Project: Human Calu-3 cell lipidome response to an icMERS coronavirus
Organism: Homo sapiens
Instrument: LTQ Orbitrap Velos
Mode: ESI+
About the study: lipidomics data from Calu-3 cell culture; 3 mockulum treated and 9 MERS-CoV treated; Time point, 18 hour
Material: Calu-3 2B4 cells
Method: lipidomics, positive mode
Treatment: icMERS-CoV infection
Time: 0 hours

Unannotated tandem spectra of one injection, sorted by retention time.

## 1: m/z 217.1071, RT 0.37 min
54.958 4
81.047 9
107.065 12
111.113 5
121.129 6
128.897 25
129.905 20
135.124 6
149.056 3
154.950 87
156.011 5
157.996 16
167.980 3
173.107 80
173.955 4
175.894 16
177.115 5
189.041 14
199.057 100
200.051 15
214.053 3

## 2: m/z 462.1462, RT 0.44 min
197.063 5
209.260 5
286.028 4
308.124 5
342.767 3
377.131 5
378.014 4
399.380 8
403.009 8
417.662 16
418.975 6
420.918 5
425.748 3
426.454 3
429.411 5
435.996 4
440.885 7
443.698 9
445.165 100

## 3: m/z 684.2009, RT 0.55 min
221.014 4
267.062 5
295.100 4
341.086 14
355.054 14
429.160 100
444.241 3
445.103 5
496.515 3
597.250 4
610.287 3
651.123 4

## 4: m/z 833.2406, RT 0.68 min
267.987 14
280.996 53
282.153 12
283.049 4
284.962 7
298.776 5
342.236 5
355.150 73
356.185 100
357.365 5
429.131 27
430.686 20
503.125 12
504.181 41
576.014 10
589.874 3
635.698 12
648.781 25
733.063 6
736.145 12
745.705 27
746.726 32
798.362 8
806.951 13
815.958 11

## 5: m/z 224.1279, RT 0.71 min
79.052 8
115.094 12
163.072 31
165.076 17
167.054 8
168.152 12
177.119 15
178.214 7
179.092 22
181.063 36
182.024 66
197.087 12
206.159 100
207.185 89

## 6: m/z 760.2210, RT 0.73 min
269.167 10
281.022 58
282.131 26
283.100 26
299.070 21
300.039 8
301.078 11
341.139 18
355.138 23
357.073 31
417.092 22
429.177 43
430.120 25
431.192 33
447.211 13
503.070 36
504.125 59
505.114 100
627.868 11
663.055 8
673.364 15
675.095 14
699.659 9
711.406 20
729.702 12
742.422 47
743.074 14
751.630 23

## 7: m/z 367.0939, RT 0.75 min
95.059 5
116.967 13
122.980 9
137.006 6
144.976 4
159.078 6
205.159 5
221.166 4
241.192 7
252.900 5
265.124 8
271.253 4
279.056 4
282.014 7
305.193 9
307.038 12
308.978 100
311.189 6
313.058 10
321.223 14
323.033 17
324.055 6
325.024 5
340.095 31
341.962 4
343.936 5
349.091 47
349.958 14

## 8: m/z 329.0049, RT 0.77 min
98.992 4
175.004 7
176.969 8
185.107 4
209.059 9
215.134 3
241.130 5
245.959 4
250.947 47
252.943 100
257.044 5
269.096 4
269.920 3
270.941 4
283.173 9
284.901 9
311.089 13
312.701 5

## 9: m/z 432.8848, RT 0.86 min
98.880 8
141.091 5
149.044 11
207.093 7
208.927 13
211.014 21
248.991 6
275.238 12
286.916 6
289.268 10
296.237 5
307.138 4
318.938 16
319.691 8
320.954 100
322.157 5
322.953 77
333.234 8
347.921 9
348.922 5
357.366 4
369.103 5
372.969 8
397.043 8
406.912 11
413.324 5
415.092 22
416.219 18

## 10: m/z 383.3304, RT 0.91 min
128.916 8
137.092 16
163.103 17
173.103 7
213.060 8
239.229 14
241.172 6
279.228 14
283.243 10
284.936 66
287.342 14
309.371 16
311.195 21
313.282 10
322.941 67
327.245 28
328.182 13
338.195 23
339.161 20
340.284 23
340.991 21
341.892 8
348.367 10
351.166 18
364.013 14
365.149 100
366.005 14
369.037 6

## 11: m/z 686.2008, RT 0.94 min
269.216 5
309.045 8
341.059 6
342.219 15
355.143 17
356.169 11
357.183 37
364.173 4
401.176 5
419.109 10
425.508 5
429.275 73
430.288 48
431.149 100
447.230 13
583.023 5
587.048 6
597.736 10
601.055 4
602.146 9
605.351 4
624.891 10
625.734 8
626.776 8
641.681 11
656.901 6
668.027 37
669.082 17

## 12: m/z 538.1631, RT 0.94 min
221.074 5
281.190 14
282.182 6
283.020 18
299.141 6
300.060 3
300.959 8
388.366 4
453.822 4
477.982 4
493.246 3
495.008 3
500.443 5
504.404 6
505.239 34
519.294 4
520.633 8
521.262 100
526.614 6

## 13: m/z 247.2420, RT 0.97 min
105.136 4
106.945 13
109.091 11
121.040 30
121.968 11
123.063 30
124.084 100
135.108 31
137.164 18
149.136 32
163.181 10
177.137 54
189.901 15
191.108 8
201.115 11
202.817 6
205.114 18
206.130 8
207.053 7
219.208 6
229.138 42
230.199 29

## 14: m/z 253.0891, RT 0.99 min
69.096 4
95.037 14
98.952 11
111.125 6
120.956 4
122.932 4
149.197 4
151.137 7
153.129 7
155.123 14
161.029 12
165.127 7
169.130 7
175.139 15
177.080 10
178.074 4
179.152 20
181.135 20
189.153 4
193.128 17
194.996 10
199.196 14
207.178 26
211.132 12
217.160 49
223.000 6
225.173 19
235.193 100

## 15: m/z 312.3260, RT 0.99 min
110.036 9
129.083 22
150.983 12
168.110 12
191.232 8
201.152 19
213.964 9
221.082 25
225.050 14
226.931 54
229.142 15
234.266 16
240.118 15
250.035 8
252.043 10
253.298 11
256.769 18
268.264 29
270.227 16
271.094 26
276.265 18
280.087 24
281.195 11
285.250 22
286.306 9
294.170 41
295.314 100
296.229 30

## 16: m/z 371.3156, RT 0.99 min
71.086 7
113.075 4
121.160 4
128.997 28
147.062 28
165.210 5
177.192 5
188.093 6
195.054 7
196.177 5
241.022 26
259.243 100
268.318 22
270.177 5
283.076 9
289.117 6
313.161 22
315.107 6
327.881 11
329.283 7
329.962 3
341.309 5
353.391 34
354.381 29
355.307 54
356.944 3
361.140 9

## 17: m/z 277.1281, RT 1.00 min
109.136 32
125.014 6
135.168 5
137.123 7
151.174 11
157.051 5
164.026 13
175.049 10
179.158 9
194.165 19
196.093 13
199.123 22
203.163 32
207.158 9
216.092 13
217.104 9
219.183 26
221.173 7
230.162 16
231.166 80
232.277 10
232.939 14
235.196 27
259.050 100
260.125 23

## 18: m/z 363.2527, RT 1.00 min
99.074 29
129.037 17
131.097 27
138.990 10
148.967 28
181.126 23
205.153 28
210.766 25
245.028 21
247.173 83
269.122 8
278.884 14
300.995 17
302.765 100
322.333 40
326.977 28
336.905 45
345.008 96
346.126 58
360.063 13

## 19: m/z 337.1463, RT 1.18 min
101.032 18
137.021 42
157.136 55
165.175 39
179.082 17
183.215 17
187.002 15
189.217 16
197.225 13
203.037 17
210.146 40
247.298 40
249.272 39
252.953 38
256.063 28
273.837 82
275.332 16
277.024 26
279.221 100
293.239 44
294.253 62
295.044 74
295.984 45
302.184 34
321.239 21

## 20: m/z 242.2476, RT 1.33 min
83.044 8
96.911 9
109.074 6
117.996 9
128.033 13
157.002 15
165.163 21
169.198 31
183.133 50
186.165 9
197.076 7
198.063 42
198.878 6
201.230 17
202.121 6
206.172 8
207.234 40
210.224 14
212.257 12
224.111 41
225.188 100

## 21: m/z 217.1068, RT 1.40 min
111.096 6
124.989 8
129.064 4
135.051 3
147.125 3
154.166 3
155.046 65
157.207 6
157.867 4
173.045 100
175.061 5
199.066 96
200.184 3

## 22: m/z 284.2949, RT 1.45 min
94.095 5
99.115 4
108.980 5
111.010 3
133.032 6
139.124 13
150.147 5
165.089 5
166.172 8
178.023 4
186.099 7
208.173 5
223.009 5
224.104 4
225.146 4
226.826 6
238.205 6
239.174 7
240.994 4
242.118 4
243.105 11
247.294 12
249.269 49
258.853 4
267.274 100

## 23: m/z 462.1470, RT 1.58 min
261.079 4
380.930 3
402.750 5
418.927 8
444.122 13
445.193 100

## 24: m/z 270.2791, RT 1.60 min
80.035 14
88.060 9
97.038 12
98.075 5
99.077 6
126.987 7
128.974 33
131.930 19
139.131 9
144.926 7
152.983 14
164.160 18
167.039 9
183.034 5
185.194 21
198.169 25
199.159 5
206.114 12
206.892 12
211.175 62
216.260 15
217.182 15
225.204 22
225.851 13
229.041 4
252.179 100
253.210 72

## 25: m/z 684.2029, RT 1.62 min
221.277 4
281.054 4
341.053 10
355.071 12
359.113 5
401.063 3
414.858 3
429.071 100
445.038 6
489.122 4
499.521 5
600.899 4
625.271 4
651.217 4
666.172 6

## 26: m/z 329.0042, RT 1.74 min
142.850 4
174.990 5
177.012 4
227.916 3
250.999 39
252.996 100
269.177 4
302.197 4
311.127 15

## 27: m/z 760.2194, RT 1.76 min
225.007 6
281.105 94
282.071 40
283.041 31
300.991 6
341.057 9
343.128 13
355.093 8
356.204 14
357.091 19
415.105 15
428.933 18
430.105 24
431.226 36
503.161 15
504.146 41
505.095 100
605.514 8
606.399 5
668.087 14
672.667 6
688.984 11
700.600 26
702.780 9
741.806 19
742.602 6
743.363 15
750.791 12

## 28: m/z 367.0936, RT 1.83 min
123.002 4
164.945 16
175.990 5
177.177 5
179.177 4
183.097 4
241.121 3
282.987 5
306.807 27
308.122 12
309.074 100
325.250 4
335.802 8
339.994 46
341.207 7
349.150 22
351.397 4

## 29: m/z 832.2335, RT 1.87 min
221.039 8
266.911 18
281.003 34
284.953 7
299.032 8
355.036 100
369.220 6
428.997 6
429.715 4
492.743 3
503.059 18
504.859 4
577.113 15
700.749 6
759.106 9
788.508 4
789.533 8
814.420 9
815.452 21

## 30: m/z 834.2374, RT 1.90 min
208.103 6
224.974 5
265.089 4
281.095 12
282.009 8
283.057 9
285.009 5
355.057 44
356.162 15
357.184 32
430.280 4
431.126 10
504.136 8
549.459 6
578.258 4
616.530 5
627.564 4
649.726 12
671.971 3
730.270 5
736.144 8
746.857 6
747.603 100
773.300 5
774.271 6
808.716 6
815.296 4
816.694 12

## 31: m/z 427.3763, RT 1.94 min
129.034 8
185.067 13
203.102 6
269.142 100
287.222 18
306.845 4
315.323 26
328.915 9
409.227 11
410.257 5

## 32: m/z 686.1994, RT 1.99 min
222.194 16
269.047 13
296.092 9
302.670 3
341.119 7
342.100 6
343.136 32
355.122 24
357.090 25
357.954 8
360.112 4
417.110 8
423.036 3
429.194 100
430.224 86
431.193 97
586.834 17
588.786 13
604.796 4
626.534 22
642.026 18
643.036 3
668.103 21
669.572 22

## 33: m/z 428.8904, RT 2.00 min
111.077 6
129.019 12
129.884 4
197.132 4
209.029 18
269.253 14
270.303 20
275.271 3
287.000 5
304.140 6
309.332 5
317.329 3
318.971 96
320.135 3
328.165 3
341.075 100
344.074 13
359.165 16
371.199 10
403.078 5
411.016 6
411.803 10

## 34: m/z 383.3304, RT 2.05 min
150.991 11
171.032 12
172.067 51
175.012 16
182.989 31
185.072 25
211.126 28
247.188 15
257.229 39
263.191 15
267.183 27
269.173 24
276.756 19
279.011 12
281.240 21
284.926 98
294.122 22
299.149 16
310.151 12
323.028 100
323.958 32
327.274 81
337.696 46
340.105 22
340.959 20
357.411 18
365.062 63
365.976 87

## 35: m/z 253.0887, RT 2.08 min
83.093 7
94.962 4
98.936 5
109.061 8
123.048 10
128.960 14
137.165 17
155.160 10
157.070 3
171.060 6
175.201 13
177.010 22
181.223 4
192.970 16
195.201 9
197.146 26
207.102 12
211.182 17
217.220 35
218.204 4
225.220 13
235.185 100
236.154 19

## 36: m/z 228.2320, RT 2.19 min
88.096 15
113.897 16
136.112 5
147.023 24
164.913 7
167.180 10
168.013 18
169.090 26
170.201 7
183.233 9
191.208 7
192.129 57
193.164 100
195.793 16
211.157 28
212.213 47
226.262 13

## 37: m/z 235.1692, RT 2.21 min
123.150 31
128.978 29
137.009 29
151.192 11
155.091 6
165.104 13
178.185 15
179.120 85
188.957 9
191.184 12
193.117 63
194.123 9
207.189 35
207.847 20
214.847 13
217.202 100

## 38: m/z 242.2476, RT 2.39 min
83.084 7
88.099 45
123.049 9
142.938 34
151.032 21
153.108 11
158.924 11
164.819 20
196.026 19
197.090 28
198.192 8
199.941 14
200.861 22
201.853 62
206.230 24
207.131 30
211.206 14
225.228 100
226.083 7

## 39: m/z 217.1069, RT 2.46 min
111.117 4
129.986 10
155.017 82
156.117 7
157.081 17
159.080 3
171.179 6
173.029 100
175.076 14
188.132 4
199.091 94
200.204 4

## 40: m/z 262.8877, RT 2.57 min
142.938 45
164.920 100
262.888 15

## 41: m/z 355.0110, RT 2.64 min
96.975 5
183.788 3
197.115 7
212.160 4
249.266 8
256.915 7
260.982 100
262.111 6
267.021 13
295.132 5
299.164 9
309.167 12
311.236 14
312.283 10
319.384 6
323.214 4
337.113 52
339.147 7
346.685 5

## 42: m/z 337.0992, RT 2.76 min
116.058 5
160.069 26
161.099 19
162.030 100
173.121 5
176.056 47
177.168 10
178.092 9
191.226 7
217.084 8
218.027 5
219.101 72
219.870 4
235.160 6
257.243 5
279.113 3
291.271 11
309.263 10
319.287 31
320.365 5

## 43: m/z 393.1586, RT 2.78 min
148.968 10
150.084 7
155.000 4
163.113 5
211.107 6
239.272 5
255.008 7
262.219 5
290.093 7
291.107 5
307.092 4
313.208 7
330.141 6
331.303 9
337.079 51
338.111 6
347.352 12
348.291 11
351.391 5
357.208 13
358.055 8
361.153 7
364.371 5
371.281 4
375.203 100
376.290 34
377.178 5
385.379 11

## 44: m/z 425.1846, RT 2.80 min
367.168 100
407.302 21
408.421 10

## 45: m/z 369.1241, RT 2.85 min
159.958 22
160.992 19
161.981 100
208.029 19
234.104 5
337.169 19
351.194 4

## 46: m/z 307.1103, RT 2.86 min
135.950 5
149.007 4
172.063 5
189.055 100
189.985 20
251.150 56
261.130 18
271.285 5
279.151 5
289.145 34
290.181 5

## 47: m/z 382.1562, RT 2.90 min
159.947 25
160.971 21
161.996 95
221.113 4
291.289 7
300.202 6
336.224 11
337.116 100
364.267 17
365.192 6

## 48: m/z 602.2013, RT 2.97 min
93.098 6
97.064 8
111.045 7
114.007 5
116.859 6
120.152 6
132.877 7
133.085 18
133.145 6
152.934 6
215.128 100
219.981 5
224.165 6
258.930 6
259.154 29
303.179 18
335.118 6
374.289 6
401.866 6
420.107 16
477.574 7

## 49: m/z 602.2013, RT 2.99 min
133.055 4
135.888 7
215.051 3
268.019 100
269.118 4
385.312 5
419.207 6
420.147 5
461.497 3
472.332 4
521.340 15
528.301 3
539.450 26
540.187 3
542.436 6
556.529 4
557.405 11
566.364 3
567.338 55
584.306 38
585.398 91
593.254 5

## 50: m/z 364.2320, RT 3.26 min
104.992 7
128.953 24
160.035 4
185.042 42
203.052 100
252.050 4
307.151 6
347.183 4

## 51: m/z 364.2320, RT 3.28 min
113.148 8
115.120 8
128.943 14
176.065 8
185.013 69
187.095 6
193.128 15
201.168 6
203.041 100
247.283 10
251.275 10
277.202 9
281.186 10
282.074 62
283.004 58
301.228 15
303.297 6
304.219 15
305.219 22
306.250 16
307.245 47
308.196 9
319.354 6
320.222 7
332.326 12
333.408 7
346.373 23
347.288 22
